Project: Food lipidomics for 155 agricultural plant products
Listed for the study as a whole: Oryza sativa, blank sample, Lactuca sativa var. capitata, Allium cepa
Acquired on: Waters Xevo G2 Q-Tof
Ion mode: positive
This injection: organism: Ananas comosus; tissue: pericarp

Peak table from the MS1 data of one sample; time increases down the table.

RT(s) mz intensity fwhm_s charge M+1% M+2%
487 754.722 7.3e2 2 - - -
487 858.762 6.9e2 2 - - -
487 720.481 3.9e2 2 - - -
487 821.730 1.4e3 3 - - -
487 170.129 1.3e3 39 - - -
487 963.810 1.1e3 5 - - -
487 755.726 9.4e2 1 - - -
487 724.704 8.0e2 4 - - -
487 1153.962 5.6e2 3 - - -
487 937.772 1.2e3 4 - - -
487 709.659 6.3e2 1 - - -
487 183.150 6.0e2 3 - - -
487 796.753 3.6e2 4 - - -
487 358.365 1.0e3 3 - - -
487 290.281 7.4e2 2 - - -
487 859.761 7.3e2 1 1 49 71
487 752.741 4.0e2 2 - - -
487 151.119 3.6e2 2 - - -
488 718.530 5.3e2 3 - - -
488 765.743 4.4e2 3 - - -
488 862.794 3.8e2 2 - - -
488 964.815 1.1e3 1 1 68 -
488 849.764 7.0e2 1 - - -
488 716.518 6.3e2 3 - - -
488 729.673 6.3e2 3 - - -
488 824.766 5.6e2 5 1 58 -
488 279.164 5.4e2 4 - - -
488 946.848 5.3e2 1 - - -
488 169.129 5.2e2 2 - - -
488 392.280 4.7e2 3 - - -
488 766.750 3.8e2 3 - - -
488 714.504 7.5e2 6 - - -
488 273.255 7.5e2 3 - - -
488 672.652 4.0e2 2 - - -
489 273.260 1.3e3 4 - - -
489 898.795 1.0e3 1 - - -
489 149.024 9.3e2 2 - - -
489 871.577 8.0e2 5 - - -
489 1069.338 6.1e2 3 - - -
489 1071.336 5.8e2 2 - - -
489 912.775 5.2e2 2 - - -
489 927.789 5.0e2 14 - - -
489 1151.944 4.4e2 3 - - -
489 1072.366 3.9e2 4 - - -
489 911.793 3.7e2 3 - - -
489 709.695 6.5e2 2 - - -
489 858.750 6.1e2 1 - - -
489 536.454 3.9e2 2 - - -
489 409.384 9.2e2 2 - - -
489 708.647 9.0e2 2 - - -
489 427.380 6.0e2 4 - - -
489 912.809 5.5e2 2 - - -
489 872.568 5.4e2 4 - - -
489 724.735 4.6e2 3 - - -
489 862.762 4.3e2 5 - - -
489 946.821 3.9e2 4 - - -
489 760.588 3.9e2 2 - - -
489 809.745 1.4e3 4 1 50 -
489 849.752 1.2e3 4 - - -
489 964.833 9.0e2 1 - - -
489 771.510 5.7e2 2 - - -
489 695.461 4.3e2 2 - - -
489 632.615 3.8e2 2 - - -
490 970.859 1.3e3 4 1 61 -
490 910.781 9.8e2 9 - - -
490 169.135 7.9e2 10 - - -
490 1111.356 7.1e2 2 - - -
490 773.527 5.3e2 3 - - -
490 850.779 5.2e2 4 - - -
490 1071.355 4.0e2 5 - - -
490 925.796 1.6e3 10 - - -
490 125.108 6.4e2 4 - - -
490 692.514 6.1e2 13 - - -
490 962.837 5.6e2 5 - - -
490 766.773 4.6e2 2 - - -
490 966.838 9.1e2 6 1 51 -
490 190.961 8.3e2 5 - - -
490 772.524 5.3e2 3 - - -
490 975.826 4.6e2 2 - - -
490 797.722 4.3e2 6 - - -
490 714.490 3.9e2 1 - - -
490 301.220 9.1e2 4 - - -
490 188.960 7.7e2 5 - - -
490 139.122 6.1e2 5 - - -
490 773.514 5.9e2 3 - - -
490 684.639 4.9e2 3 - - -
491 171.152 7.1e2 4 - - -
491 709.677 5.1e2 5 - - -
491 852.693 4.9e2 5 - - -
491 129.102 4.8e2 15 - - -
491 911.814 4.1e2 4 - - -
492 959.834 9.3e2 6 1 50 -
492 910.798 6.8e2 9 - - -
492 171.149 5.1e2 5 - - -
493 1002.880 1.1e3 5 1 69 43
493 338.345 5.6e2 6 - - -
493 851.746 4.4e2 5 - - -
494 893.700 1.5e3 4 1 49 57
494 943.810 1.3e3 4 - - -
494 946.805 8.8e2 7 1 34 -
494 928.783 7.8e2 4 - - -
495 886.782 1.6e3 8 1 89 -
495 149.024 8.2e2 9 - - -
495 930.804 7.3e2 9 - - -
495 873.650 5.5e2 6 - - -
495 1002.843 8.9e2 9 - - -
495 956.827 5.8e2 9 - - -
495 129.106 5.1e2 7 - - -
495 974.841 4.7e2 9 - - -
496 834.755 1.6e3 8 1 74 -
496 925.827 1.1e3 6 - - -
496 1164.932 6.1e2 6 - - -
496 139.119 5.0e2 7 - - -
496 880.722 4.6e2 6 - - -
497 931.791 5.1e2 7 - - -
498 969.822 1.2e3 9 1 48 24
498 927.808 1.1e3 5 - - -
498 1016.860 8.9e2 6 - - -
499 919.709 9.8e2 6 - - -
499 169.132 7.8e2 20 - - -
499 986.842 6.0e2 8 1 46 -
499 920.695 4.6e2 8 - - -
499 167.034 4.0e2 4 - - -
500 1028.872 1.2e3 8 - - -
500 188.959 7.5e2 7 - - -
500 1029.893 7.2e2 7 - - -
500 798.751 4.3e2 7 - - -
501 1015.873 1.1e3 5 - - -
501 190.961 8.0e2 7 - - -
501 912.808 1.4e3 7 - - -
501 837.763 9.6e2 7 1 69 -
501 198.160 4.4e2 5 - - -
502 128.104 3.6e2 12 - - -
502 921.697 4.5e2 4 - - -
503 898.642 3.7e2 4 - - -
503 645.632 8.1e2 5 - - -
503 692.527 6.2e2 4 - - -
503 1040.876 5.4e2 4 - - -
503 273.260 5.1e2 6 - - -
503 994.847 4.7e2 9 - - -
503 866.763 4.2e2 6 - - -
504 952.841 9.5e2 7 - - -
504 938.831 8.9e2 6 - - -
504 865.792 7.5e2 5 - - -
504 945.753 5.1e2 4 - - -
505 644.635 9.7e2 6 - - -
506 929.767 1.6e3 4 - - -
506 863.781 1.2e3 7 - - -
506 754.668 1.1e3 7 1 53 -
506 1206.361 4.4e2 2 - - -
506 936.788 4.0e2 6 - - -
506 937.797 6.6e2 1 - - -
506 1028.898 6.3e2 5 - - -
506 836.769 5.5e2 3 - - -
506 1045.312 4.3e2 4 - - -
506 850.789 1.6e3 4 - - -
506 972.854 1.2e3 7 - - -
506 129.100 8.9e2 5 - - -
506 1202.349 7.3e2 7 1 104 -
506 872.563 5.8e2 6 - - -
506 762.709 5.5e2 3 - - -
506 914.823 4.9e2 6 - - -
506 427.383 4.2e2 6 - - -
506 993.795 3.9e2 8 - - -
507 1204.334 1.0e3 2 1 66 -
508 755.673 1.1e3 3 - - -
508 852.790 7.3e2 10 - - -
508 125.108 6.0e2 9 - - -
508 891.745 5.8e2 3 - - -
508 1180.993 4.4e2 6 1 68 -
508 877.833 4.1e2 3 - - -
509 862.782 1.3e3 4 - - -
509 904.800 5.2e2 5 - - -
509 128.108 4.6e2 6 - - -
509 964.866 1.1e3 6 - - -
510 918.809 9.4e2 6 - - -
510 870.701 5.8e2 5 - - -
510 964.844 5.6e2 7 - - -
510 923.806 3.7e2 4 - - -
510 854.731 1.3e3 5 - - -
510 188.961 1.0e3 8 - - -
510 919.806 8.9e2 7 - - -
510 774.704 8.0e2 5 - - -
510 690.504 6.8e2 37 - - -
510 979.874 5.9e2 4 - - -
510 171.150 4.7e2 18 - - -
510 948.764 4.5e2 3 - - -
511 782.769 4.3e2 8 - - -
511 301.214 3.8e2 10 - - -
511 608.631 3.7e2 5 - - -
512 811.747 1.4e3 9 - - -
512 930.815 1.2e3 4 1 41 -
512 330.336 6.6e2 4 - - -
512 1143.385 6.4e2 6 1 57 -
512 896.707 5.8e2 6 - - -
512 853.787 4.6e2 10 - - -
512 782.731 4.2e2 10 - - -
512 1004.898 4.0e2 9 - - -
512 977.846 4.0e2 5 - - -
513 991.875 1.4e3 3 - - -
